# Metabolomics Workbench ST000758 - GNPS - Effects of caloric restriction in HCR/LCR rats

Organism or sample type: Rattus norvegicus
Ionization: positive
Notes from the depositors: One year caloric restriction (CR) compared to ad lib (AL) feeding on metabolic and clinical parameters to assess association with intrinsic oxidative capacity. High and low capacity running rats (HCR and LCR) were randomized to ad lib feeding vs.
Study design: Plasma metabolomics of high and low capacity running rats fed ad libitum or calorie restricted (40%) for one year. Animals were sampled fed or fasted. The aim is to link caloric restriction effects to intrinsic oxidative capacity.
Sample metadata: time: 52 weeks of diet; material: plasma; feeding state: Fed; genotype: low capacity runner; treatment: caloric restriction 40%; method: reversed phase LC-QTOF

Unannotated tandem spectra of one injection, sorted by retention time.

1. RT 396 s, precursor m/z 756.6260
- top [above 50% of base peak]: 369.351 / 573.485 / 697.477
- high [15-50%]: 551.503 / 721.572
- mid [4-15%]: 146.982 / 184.073 / 317.210 / 335.219 / 367.338 / 370.355 / 371.358 / 685.553 / 703.563 / 734.569 / 735.573 / 739.585 / 754.132

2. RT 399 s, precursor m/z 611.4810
- top [above 50% of base peak]: 370.354
- high [15-50%]: 59.063 / 161.135 / 284.264 / 356.070 / 368.343 / 369.347 / 593.501 / 594.471
- mid [4-15%]: 149.129 / 205.190 / 283.266 / 594.385

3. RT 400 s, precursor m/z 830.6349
- top [above 50% of base peak]: 772.581
- high [15-50%]: 830.626
- mid [4-15%]: 184.073

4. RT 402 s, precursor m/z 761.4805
- top [above 50% of base peak]: 184.073
- high [15-50%]: 185.076 / 759.144
- mid [4-15%]: 125.000 / 184.962

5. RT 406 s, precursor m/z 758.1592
- top [above 50% of base peak]: 184.073
- high [15-50%]: 370.356
- mid [4-15%]: 369.352

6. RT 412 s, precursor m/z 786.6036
- top [above 50% of base peak]: 786.594
- high [15-50%]: 184.072
- mid [4-15%]: 784.074
- low [below 4%]: 86.098 / 125.000 / 184.850 / 184.961 / 185.067 / 185.168 / 502.327 / 524.368 / 603.531

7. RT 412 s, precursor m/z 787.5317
- top [above 50% of base peak]: 184.072
- high [15-50%]: 185.075 / 785.074
- mid [4-15%]: 125.000 / 184.961 / 525.371

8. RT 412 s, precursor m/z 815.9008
- top [above 50% of base peak]: 184.072 / 759.571 / 786.597 / 810.597
- high [15-50%]: 787.602 / 811.597
- mid [4-15%]: 185.074 / 186.077 / 758.560

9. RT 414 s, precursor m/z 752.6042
- top [above 50% of base peak]: 369.351
- high [15-50%]: 349.200 / 717.543
- mid [4-15%]: 331.190 / 367.210 / 611.541 / 735.556

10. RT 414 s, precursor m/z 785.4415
- top [above 50% of base peak]: 184.072
- high [15-50%]: 369.351 / 370.353
- mid [4-15%]: 185.078 / 186.082 / 364.180 / 381.188 / 750.531 / 750.565

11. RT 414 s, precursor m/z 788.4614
- top [above 50% of base peak]: 184.073 / 185.076
- high [15-50%]: 186.077
- mid [4-15%]: 124.999 / 786.070

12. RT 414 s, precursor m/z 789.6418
- top [above 50% of base peak]: 184.073
- high [15-50%]: 185.076 / 186.077
- mid [4-15%]: 187.080 / 787.070

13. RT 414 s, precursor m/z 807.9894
- top [above 50% of base peak]: 786.599 / 787.602
- high [15-50%]: 184.073 / 788.605
- mid [4-15%]: 185.076

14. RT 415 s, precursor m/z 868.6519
- top [above 50% of base peak]: 810.599
- high [15-50%]: 868.651
- mid [4-15%]: 184.073

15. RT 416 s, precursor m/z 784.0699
- top [above 50% of base peak]: 184.072
- high [15-50%]: 369.352
- mid [4-15%]: 185.077

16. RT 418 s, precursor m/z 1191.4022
- top [above 50% of base peak]: 786.600 / 810.598
- high [15-50%]: 787.603
- mid [4-15%]: 184.072 / 808.582 / 809.583 / 811.603 / 1191.386

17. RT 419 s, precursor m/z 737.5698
- top [above 50% of base peak]: 369.352 / 737.579
- high [15-50%]: 370.356 / 383.330 / 384.334 / 702.554 / 719.557 / 720.570
- mid [4-15%]: 147.115 / 315.197 / 333.208 / 334.207 / 351.214 / 367.338 / 368.338 / 369.226 / 684.542

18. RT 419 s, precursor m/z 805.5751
- top [above 50% of base peak]: 805.572
- mid [4-15%]: 502.328 / 506.358 / 603.533 / 663.434
- low [below 4%]: 184.073 / 369.355 / 504.314 / 507.359 / 664.264 / 665.455 / 718.569 / 765.469 / 770.600 / 786.599 / 787.601 / 788.606 / 789.608

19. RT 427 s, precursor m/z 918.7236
- top [above 50% of base peak]: 883.704 / 918.732
- high [15-50%]: 627.455 / 865.688
- mid [4-15%]: 369.352 / 391.286 / 573.492 / 575.487 / 589.486 / 759.565 / 765.599 / 847.677 / 858.608
- low [below 4%]: 149.025 / 571.474 / 743.574 / 783.616 / 900.698

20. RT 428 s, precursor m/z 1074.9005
- top [above 50% of base peak]: 369.352
- high [15-50%]: 370.355 / 527.445 / 534.523 / 552.532 / 574.515 / 575.517 / 576.518
- mid [4-15%]: 371.357 / 502.426 / 513.423 / 528.446 / 529.462 / 552.562 / 798.588 / 799.092 / 799.607 / 1057.744

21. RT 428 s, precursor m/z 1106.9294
- top [above 50% of base peak]: 535.526 / 536.530
- high [15-50%]: 369.352 / 527.443 / 534.525 / 537.534 / 552.533 / 553.537 / 554.541 / 555.545
- mid [4-15%]: 264.268 / 265.273 / 502.424 / 517.518 / 518.519

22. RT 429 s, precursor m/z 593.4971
- top [above 50% of base peak]: 593.505
- high [15-50%]: 264.271
- mid [4-15%]: 225.157
- low [below 4%]: 147.120 / 203.177 / 207.152 / 225.109 / 282.275 / 369.347 / 369.361

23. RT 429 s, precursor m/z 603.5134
- top [above 50% of base peak]: 369.347 / 370.355
- high [15-50%]: 59.062 / 235.101 / 369.369 / 397.382 / 586.424
- mid [4-15%]: 135.114 / 147.120 / 161.133 / 282.273 / 282.288 / 371.366 / 398.388

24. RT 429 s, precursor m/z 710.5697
- top [above 50% of base peak]: 383.329 / 650.503
- high [15-50%]: 369.350 / 693.546 / 710.569
- mid [4-15%]: 324.216 / 334.239 / 352.253 / 572.471 / 675.528 / 692.557

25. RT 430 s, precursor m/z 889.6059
- top [above 50% of base peak]: 219.174 / 799.513 / 889.607
- high [15-50%]: 686.379 / 742.445 / 743.448
- mid [4-15%]: 163.112 / 307.116 / 362.173 / 363.177 / 468.214 / 524.270 / 525.286 / 564.349 / 580.332 / 581.344 / 687.387 / 798.494

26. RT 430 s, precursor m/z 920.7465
- top [above 50% of base peak]: 867.704 / 920.750
- high [15-50%]: 534.522 / 753.602 / 767.616 / 849.696 / 860.571 / 885.713
- mid [4-15%]: 529.384 / 573.489 / 611.462 / 629.472 / 727.580 / 743.576 / 785.633 / 885.674 / 902.722 / 902.867

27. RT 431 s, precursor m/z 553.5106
- top [above 50% of base peak]: 264.269 / 265.272 / 535.526
- high [15-50%]: 517.516
- mid [4-15%]: 252.268 / 253.272 / 282.279 / 283.282 / 505.516

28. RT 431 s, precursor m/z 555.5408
- top [above 50% of base peak]: 537.532
- high [15-50%]: 264.268 / 265.272 / 266.275 / 555.542
- mid [4-15%]: 253.270 / 267.276 / 283.279 / 284.284 / 370.353 / 519.526 / 535.526

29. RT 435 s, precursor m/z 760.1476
- top [above 50% of base peak]: 184.073
- mid [4-15%]: 185.075

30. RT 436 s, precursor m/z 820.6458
- top [above 50% of base peak]: 762.600
- high [15-50%]: 184.073
